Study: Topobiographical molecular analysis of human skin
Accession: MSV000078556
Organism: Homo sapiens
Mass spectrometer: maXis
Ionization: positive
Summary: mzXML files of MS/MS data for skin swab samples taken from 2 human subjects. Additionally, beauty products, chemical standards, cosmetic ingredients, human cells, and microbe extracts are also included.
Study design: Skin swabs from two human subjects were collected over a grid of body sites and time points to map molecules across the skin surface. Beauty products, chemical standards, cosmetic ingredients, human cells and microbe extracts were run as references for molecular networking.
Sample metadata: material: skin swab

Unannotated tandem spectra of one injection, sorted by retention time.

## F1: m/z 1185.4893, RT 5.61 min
mz	int
131.084	73
157.097	79
181.095	76
443.260	90
503.280	73
563.297	75
645.307	86
705.324	78
765.342	93
825.365	129
885.368	93
945.406	86
946.413	103
1005.425	115
1006.433	105
1065.453	158
1066.456	135
1125.462	166
1126.461	67
1181.542	96
1182.542	92
1185.496	1000

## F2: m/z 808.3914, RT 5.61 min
mz	int
91.053	185
105.071	227
131.084	250
143.085	181
167.085	204
185.127	162
223.152	273
251.175	171
311.200	306
371.219	306
393.200	157
429.241	157
431.240	245
432.245	167
491.261	296
642.013	148
672.332	278
731.343	1000
732.348	454
733.360	181
806.506	144
808.387	606

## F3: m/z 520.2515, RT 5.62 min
mz	int
105.033	302
106.033	164
117.090	357
124.999	160
149.022	156
163.074	1000
164.076	265
175.114	126
184.073	206
185.072	185
207.062	269
221.115	290
265.108	252
291.197	164
307.185	156
312.160	151
323.146	151
329.158	198
351.255	126
369.132	193
417.247	156
504.253	168

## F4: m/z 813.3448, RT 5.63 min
mz	int
91.048	89
105.069	302
117.068	127
119.085	98
120.089	86
124.080	124
129.070	156
141.068	143
173.088	92
173.130	105
181.099	95
214.140	89
245.130	86
273.189	98
521.323	89
595.324	89
633.017	92
763.358	92
763.441	117
811.342	89
811.442	102
813.351	1000

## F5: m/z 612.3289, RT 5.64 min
mz	int
129.067	126
131.083	169
169.101	130
187.111	326
197.059	243
197.091	189
206.108	130
211.072	130
223.078	229
227.129	136
254.084	126
295.129	335
305.160	140
313.144	209
314.146	133
383.163	153
559.283	1000
560.287	319
561.288	140
577.289	445
578.291	163
612.331	286

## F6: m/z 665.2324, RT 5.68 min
mz	int
124.082	45
203.170	51
209.154	73
287.195	60
294.212	69
317.167	60
337.103	293
338.107	138
349.199	45
351.118	1000
352.122	135
353.116	96
353.168	47
353.227	49
363.293	45
365.142	142
389.868	53
466.282	49
475.692	47
626.372	55
662.401	56
663.395	67

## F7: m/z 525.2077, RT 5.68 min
mz	int
105.033	90
107.082	60
121.101	95
143.106	60
149.129	65
177.092	60
211.122	65
243.135	67
305.167	67
317.196	65
329.154	65
337.105	65
377.198	80
391.196	62
395.217	107
405.272	77
427.136	65
471.349	132
474.371	95
475.374	130
523.317	67
525.207	1000

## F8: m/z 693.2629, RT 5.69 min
mz	int
107.077	87
110.100	74
165.130	81
219.120	77
220.178	87
243.092	81
291.191	110
293.156	77
295.232	81
299.078	81
351.119	645
352.121	245
353.123	103
365.135	1000
365.255	77
366.139	252
426.508	81
461.217	77
504.331	77
525.293	84
660.465	87
691.354	77

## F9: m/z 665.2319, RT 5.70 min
mz	int
107.088	43
123.083	40
135.090	43
163.074	59
210.011	42
210.262	42
225.144	40
243.132	42
245.133	43
267.189	40
274.146	40
333.196	51
334.180	42
337.104	687
338.105	222
339.107	58
345.860	42
351.117	1000
352.123	292
365.141	56
662.400	47
663.402	47

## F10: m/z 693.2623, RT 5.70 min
mz	int
123.072	52
159.121	54
161.099	58
177.092	52
229.159	54
236.125	52
237.146	52
239.153	65
281.179	73
351.119	758
352.123	179
363.248	65
365.133	1000
366.138	244
369.194	52
373.675	54
381.112	54
383.172	56
457.370	54
657.429	54
673.370	58
691.443	65

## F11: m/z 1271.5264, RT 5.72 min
mz	int
129.069	96
173.099	65
193.103	93
451.263	63
851.383	66
912.422	78
971.420	66
972.408	72
972.447	62
1031.440	62
1032.453	86
1033.425	69
1033.464	102
1091.469	134
1151.499	206
1152.497	66
1153.501	92
1211.518	227
1212.511	172
1213.525	90
1267.564	62
1271.530	1000

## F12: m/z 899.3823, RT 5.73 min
mz	int
95.086	67
117.068	62
119.085	121
131.081	74
141.068	64
155.083	67
157.098	67
171.110	65
197.137	62
208.119	67
212.154	74
220.116	64
277.198	132
479.251	82
480.243	80
539.261	99
599.273	114
600.283	80
819.383	69
895.435	72
897.375	67
899.385	1000

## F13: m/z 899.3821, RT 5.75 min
mz	int
101.058	59
107.049	114
117.067	71
119.082	69
133.067	76
145.096	64
169.099	60
221.128	52
229.120	52
277.200	57
289.142	53
337.210	57
485.061	57
539.267	101
600.288	66
659.292	62
753.742	57
779.340	53
895.450	62
897.375	55
897.471	55
899.388	1000

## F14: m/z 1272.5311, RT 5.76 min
mz	int
211.107	49
223.140	51
301.168	51
333.177	60
349.201	60
379.147	75
413.240	51
911.407	52
971.430	112
972.423	100
1031.457	57
1032.460	78
1091.471	192
1092.468	106
1093.477	54
1151.492	243
1152.498	137
1211.502	188
1212.504	118
1213.501	100
1269.585	65
1272.528	1000

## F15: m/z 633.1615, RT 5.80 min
mz	int
163.076	61
307.093	1000
308.095	296
349.059	560
350.061	106
365.132	53

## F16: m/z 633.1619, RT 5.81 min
mz	int
119.089	89
123.083	89
149.058	86
163.073	96
191.107	151
225.111	103
240.153	86
307.090	1000
308.097	271
319.230	96
337.102	299
338.108	100
342.158	93
349.058	739
350.064	182
365.132	148
385.226	89
439.774	89
463.226	86
535.729	103
597.360	120
631.338	103

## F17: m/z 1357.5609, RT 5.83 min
mz	int
193.097	106
385.223	73
453.284	82
496.292	61
555.308	61
616.336	66
675.343	71
817.373	63
937.402	77
1057.455	118
1117.495	94
1118.484	71
1177.518	131
1179.505	63
1237.525	235
1238.526	235
1239.505	127
1297.544	375
1298.555	160
1299.555	82
1354.608	113
1357.568	1000

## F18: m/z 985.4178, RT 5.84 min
mz	int
107.049	76
119.084	106
141.067	81
145.100	74
147.114	78
149.096	65
153.069	62
155.081	92
181.103	64
185.130	64
195.116	78
207.116	104
233.131	71
303.210	71
363.230	134
565.275	115
685.319	85
745.339	65
805.368	94
981.486	152
982.479	97
985.422	1000

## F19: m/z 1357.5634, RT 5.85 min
mz	int
205.098	73
246.133	105
247.148	73
555.309	108
675.344	73
937.448	87
938.432	97
997.440	110
1057.468	95
1117.485	136
1118.501	93
1177.509	166
1178.522	140
1179.512	87
1237.527	237
1238.536	241
1297.547	322
1298.541	284
1299.563	93
1352.631	73
1353.617	170
1357.571	1000

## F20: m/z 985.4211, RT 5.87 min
mz	int
117.066	74
119.084	69
128.061	74
129.067	118
133.099	69
137.093	69
143.085	98
193.099	82
247.143	80
359.204	73
363.228	134
364.240	91
445.229	69
505.243	107
521.284	73
565.267	125
625.296	107
685.322	74
686.318	85
745.348	169
981.446	78
985.428	1000

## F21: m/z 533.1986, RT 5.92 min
mz	int
105.032	150
163.075	116
362.127	1000
363.129	112
364.124	54
399.109	52
503.138	255
504.143	118
531.363	41

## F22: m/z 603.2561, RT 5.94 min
mz	int
131.072	72
151.107	81
177.116	72
199.135	75
225.066	75
257.216	78
261.107	799
262.107	132
263.106	69
271.172	72
304.171	69
337.098	84
359.182	78
365.082	78
365.134	1000
366.141	267
367.146	93
400.257	72
420.253	84
457.233	81
475.723	69
601.402	93

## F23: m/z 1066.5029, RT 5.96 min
mz	int
105.066	162
129.070	183
131.084	231
143.082	223
155.085	218
157.096	175
181.097	231
205.099	166
207.113	175
209.129	170
219.113	188
245.133	192
259.148	210
260.151	218
329.226	175
390.253	183
449.272	179
711.338	310
891.385	192
989.453	363
990.462	175
1066.504	1000

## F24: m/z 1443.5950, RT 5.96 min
mz	int
187.109	96
251.174	87
261.157	81
521.310	107
641.373	124
701.386	98
1023.459	84
1083.462	84
1203.491	104
1263.558	135
1323.558	199
1324.562	191
1383.575	183
1384.593	239
1385.587	107
1386.600	96
1438.650	87
1439.637	124
1439.658	126
1440.657	256
1441.662	98
1443.611	1000

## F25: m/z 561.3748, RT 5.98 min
mz	int
133.089	128
151.110	86
165.088	113
177.117	80
227.128	89
229.144	77
233.190	83
267.158	89
320.234	77
327.134	80
345.197	95
346.215	101
350.177	83
510.098	80
541.348	107
552.872	172
553.369	184
555.354	101
559.331	116
559.354	104
559.484	86
561.374	1000

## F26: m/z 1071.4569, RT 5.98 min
mz	int
155.085	94
193.121	99
195.118	83
205.097	121
233.148	91
249.168	99
252.174	83
389.245	110
449.271	80
591.324	145
651.311	123
711.332	83
771.362	196
832.376	94
891.399	89
892.401	75
951.416	89
1067.508	83
1067.655	80
1069.458	105
1069.605	94
1071.462	1000

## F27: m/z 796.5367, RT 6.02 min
mz	int
113.063	62
121.063	97
141.068	105
147.075	93
165.098	68
181.048	60
205.116	70
233.186	140
233.222	62
239.135	60
277.215	97
288.149	60
289.085	80
302.308	62
321.235	78
355.223	68
362.127	62
506.231	62
645.276	95
779.507	272
779.915	65
796.543	1000

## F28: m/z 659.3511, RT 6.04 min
mz	int
105.033	82
197.007	48
317.204	65
362.125	192
365.135	1000
366.138	205
488.201	188
488.705	175
489.208	69

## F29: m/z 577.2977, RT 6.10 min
mz	int
105.032	238
111.042	55
114.102	62
124.046	45
155.105	45
163.075	131
173.046	50
175.092	43
177.090	984
178.093	203
239.064	65
255.156	69
277.123	52
317.134	136
362.127	67
363.120	45
365.142	127
366.129	107
377.195	112
378.200	52
575.271	163
577.298	1000

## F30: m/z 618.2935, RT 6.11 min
mz	int
105.031	115
111.041	84
112.057	52
138.087	67
177.089	103
178.094	55
201.110	60
257.072	65
271.057	64
275.178	69
286.094	45
317.127	120
318.132	174
324.106	55
379.193	53
438.350	105
446.216	46
447.806	46
449.215	57
600.407	67
614.788	67
618.295	1000

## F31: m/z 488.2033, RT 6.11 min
mz	int
105.034	104
163.073	50
177.089	160
181.050	42
226.086	64
257.068	166
275.080	120
281.096	47
317.130	1000
318.136	97
385.115	73
457.169	148
472.349	48

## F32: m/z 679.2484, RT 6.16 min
mz	int
337.104	328
338.108	92
365.135	1000
366.138	157

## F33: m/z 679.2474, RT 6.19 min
mz	int
337.103	401
338.109	100
365.134	1000
366.137	163

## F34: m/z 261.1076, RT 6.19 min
mz	int
109.102	69
117.069	60
121.102	78
123.116	66
124.084	63
130.068	63
131.079	57
135.113	123
137.122	75
149.066	63
149.100	63
149.134	51
161.124	60
163.149	60
183.133	60
201.163	57
203.179	120
235.151	60
241.186	69
245.224	157
259.092	66
261.106	1000

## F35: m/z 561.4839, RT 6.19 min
mz	int
93.072	50
121.104	48
135.119	54
147.117	91
149.057	57
149.096	50
187.150	74
193.082	67
227.124	63
253.155	50
261.108	76
281.072	55
317.129	52
337.104	61
347.255	52
359.758	55
367.256	50
507.497	57
523.323	55
527.334	72
543.477	55
561.487	1000

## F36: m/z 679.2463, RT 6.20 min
mz	int
337.103	334
338.104	65
365.134	1000
366.136	230

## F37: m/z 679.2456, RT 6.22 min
mz	int
337.104	375
338.107	82
365.135	1000
366.139	320

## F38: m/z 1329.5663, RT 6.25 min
mz	int
155.087	86
272.151	102
283.169	94
313.198	97
366.230	97
374.203	102
467.309	81
528.311	86
909.413	100
969.456	148
1029.455	113
1030.456	89
1089.487	191
1149.501	154
1150.541	97
1151.521	89
1209.523	394
1210.540	156
1269.559	350
1270.555	259
1326.621	159
1329.577	1000

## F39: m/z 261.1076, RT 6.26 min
mz	int
119.087	65
124.093	74
149.126	58
154.093	58
165.090	62
193.118	49
196.136	86
209.152	108
215.089	58
223.129	58
245.226	55
259.128	68
261.108	1000

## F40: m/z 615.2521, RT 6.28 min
mz	int
105.033	48
177.088	70
227.123	49
301.140	64
335.206	47
337.103	1000
337.234	44
338.109	219
339.109	51
425.306	42
595.396	59
612.479	46

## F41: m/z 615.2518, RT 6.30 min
mz	int
105.033	64
177.093	42
178.090	48
191.175	46
227.202	52
273.169	48
301.140	64
317.210	46
337.102	1000
338.106	216
339.111	83
340.116	44
407.304	70
577.388	103
595.398	62
596.402	47
598.423	41
601.326	46
613.409	60

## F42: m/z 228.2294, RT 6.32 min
mz	int
94.042	85
105.032	67
116.969	67
120.086	78
125.094	71
149.059	142
151.112	78
155.136	78
163.940	121
168.097	78
173.127	74
176.096	92
177.092	82
181.959	89
194.103	85
195.114	71
228.229	1000

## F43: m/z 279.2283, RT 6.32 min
mz	int
103.057	74
109.101	63
113.059	68
117.064	66
119.085	101
121.028	164
123.115	98
127.110	90
145.102	68
149.021	1000
150.025	96
163.153	76
169.121	246
179.140	126
201.120	68
205.083	87
221.151	68
223.170	66
231.198	76
249.208	68
277.214	126
279.228	287

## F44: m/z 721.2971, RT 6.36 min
mz	int
153.130	48
155.087	45
177.088	129
201.111	58
217.149	45
333.174	49
365.135	748
366.139	172
367.136	79
377.192	106
379.150	1000
380.155	309
381.105	58
381.158	92
389.224	46
407.227	69
407.279	54
541.589	45
577.298	63
705.477	71
717.444	56
719.470	45

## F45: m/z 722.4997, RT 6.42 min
mz	int
92.055	51
125.094	53
133.062	51
145.108	51
184.071	83
243.095	59
244.156	53
247.203	96
299.198	66
365.132	581
366.135	193
367.136	66
377.198	78
379.150	1000
380.152	352
381.152	98
577.294	91
670.440	59
705.477	83
719.449	83
720.463	66
722.501	320

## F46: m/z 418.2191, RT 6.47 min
mz	int
105.033	201
163.074	1000
164.077	75
289.173	42
401.214	149
402.220	51

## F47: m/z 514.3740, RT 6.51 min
mz	int
109.068	74
127.148	93
133.084	209
177.090	95
227.126	103
245.132	103
309.191	108
339.291	93
342.753	127
414.764	212
415.271	98
497.346	243
505.861	537
506.365	656
506.861	196
508.340	354
508.838	328
509.342	146
512.329	175
512.409	106
512.824	101
514.373	1000

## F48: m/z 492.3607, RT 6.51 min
mz	int
107.081	104
133.086	137
159.116	88
163.071	95
177.109	92
283.213	76
392.751	88
395.229	90
395.720	118
399.279	76
475.336	100
483.850	894
484.349	635
484.846	270
486.324	438
486.826	190
487.326	187
487.835	90
489.307	118
490.304	457
490.809	95
492.362	1000

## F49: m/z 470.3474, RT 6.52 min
mz	int
131.068	110
133.085	195
166.093	75
177.111	122
199.124	78
254.148	102
295.680	83
331.199	73
370.736	162
373.211	255
451.366	130
453.331	130
461.834	1000
462.335	353
462.840	258
463.330	100
464.314	660
464.814	218
468.299	275
468.389	208
468.796	147
470.348	805

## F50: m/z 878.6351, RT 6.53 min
mz	int
95.086	20
127.147	20
133.083	41
153.955	21
177.111	32
186.102	23
221.135	35
227.129	33
229.988	22
255.154	21
293.208	25
295.188	21
308.150	23
485.354	21
621.713	24
630.299	25
654.384	23
785.368	31
861.612	27
862.608	42
876.343	21
878.640	1000

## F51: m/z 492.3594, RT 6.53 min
mz	int
102.066	107
109.100	64
133.086	135
173.139	71
187.145	68
296.190	64
301.179	75
305.201	82
392.744	130
393.245	84
395.726	91
460.760	71
475.378	64
475.835	64
483.846	1000
484.350	379
484.850	116
486.322	450
486.829	281
490.302	164
490.340	66
492.362	701

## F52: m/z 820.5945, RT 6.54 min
mz	int
123.116	20
133.082	51
135.105	22
177.109	55
221.138	39
257.248	31
265.163	30
267.156	28
353.210	31
485.290	28
509.439	22
563.648	21
616.011	23
635.374	27
636.383	23
803.574	84
804.578	44
805.593	34
817.581	79
818.387	26
818.586	27
820.599	1000

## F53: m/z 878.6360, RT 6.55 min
mz	int
133.080	85
181.121	24
221.022	24
237.158	25
271.267	25
337.021	24
353.186	24
420.253	37
441.263	34
466.248	25
512.661	29
547.254	27
599.820	25
635.396	29
795.523	32
861.609	121
862.607	46
863.584	29
875.619	39
876.526	32
876.635	34
878.642	1000

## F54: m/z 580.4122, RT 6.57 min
mz	int
102.067	114
124.083	49
133.085	85
146.089	78
163.076	63
177.109	45
261.109	70
337.095	43
361.126	98
362.128	47
459.204	46
483.275	52
571.900	272
572.400	127
572.898	59
573.415	47
574.372	217
575.383	59
577.316	50
577.416	96
578.334	45
580.416	1000

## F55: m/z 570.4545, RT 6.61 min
mz	int
113.131	34
133.085	92
177.110	59
221.135	103
265.166	64
271.259	50
283.177	29
309.189	33
315.289	41
316.290	33
371.227	267
465.379	37
553.429	728
554.432	268
555.440	90
570.456	1000

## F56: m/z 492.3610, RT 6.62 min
mz	int
133.086	156
177.110	113
301.275	70
333.189	69
342.768	87
370.732	54
384.232	186
392.750	131
393.248	108
395.225	124
395.726	83
475.334	77
481.260	66
483.850	728
484.351	561
484.852	135
485.348	152
486.325	282
486.826	156
487.321	70
489.364	83
492.363	1000

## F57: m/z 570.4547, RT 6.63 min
mz	int
133.085	92
134.089	23
177.111	108
221.137	77
239.153	23
265.162	24
271.260	49
315.287	45
371.227	199
372.229	42
509.393	23
553.428	504
554.432	170
555.438	48
570.456	1000

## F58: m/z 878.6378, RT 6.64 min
mz	int
121.105	11
131.088	11
133.084	19
145.099	11
161.102	13
169.099	11
221.135	17
233.146	13
271.259	14
295.082	11
309.192	16
323.133	12
397.233	18
519.246	11
599.790	11
726.408	12
836.990	11
861.616	92
862.614	39
863.614	13
875.595	14
878.640	1000

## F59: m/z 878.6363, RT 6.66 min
mz	int
133.083	41
159.111	11
177.110	12
199.152	11
221.141	17
271.259	16
309.198	15
315.291	11
388.236	12
441.221	13
442.280	13
643.313	11
679.409	14
716.577	13
777.618	13
781.520	19
795.552	12
838.396	12
861.620	55
862.610	39
863.611	26
878.642	1000

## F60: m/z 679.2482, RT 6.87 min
mz	int
97.060	54
99.044	61
127.108	56
149.131	54
221.161	56
227.135	54
235.807	68
243.132	54
253.201	61
256.190	63
271.126	54
289.183	54
291.181	68
337.103	646
338.108	166
365.135	1000
366.138	300
393.212	56
447.327	54
471.345	87
677.432	59
677.476	94

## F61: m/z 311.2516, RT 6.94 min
mz	int
105.032	53
111.110	41
127.074	47
135.109	43
141.965	51
152.064	41
168.139	43
177.158	56
197.179	45
238.111	60
249.155	43
257.190	56
278.097	53
278.970	43
284.211	43
285.053	53
293.210	45
293.278	43
309.202	45
311.254	1000

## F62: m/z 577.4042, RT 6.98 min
mz	int
173.091	41
184.111	43
213.166	58
249.143	41
261.111	57
267.165	52
285.174	48
285.214	43
303.179	97
337.104	109
338.107	43
365.137	66
397.345	468
398.347	307
415.360	69
416.356	103
431.346	44
495.362	55
513.380	41
515.384	44
575.413	1000
577.409	172

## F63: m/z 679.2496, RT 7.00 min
mz	int
133.099	102
151.104	47
163.078	67
170.106	47
227.127	68
287.185	45
329.300	83
337.102	564
338.105	115
345.265	50
365.135	1000
366.137	288
367.143	102
463.256	48
640.422	47
660.448	48
662.434	47
669.945	72
675.471	45
675.982	72
676.463	67
677.471	50
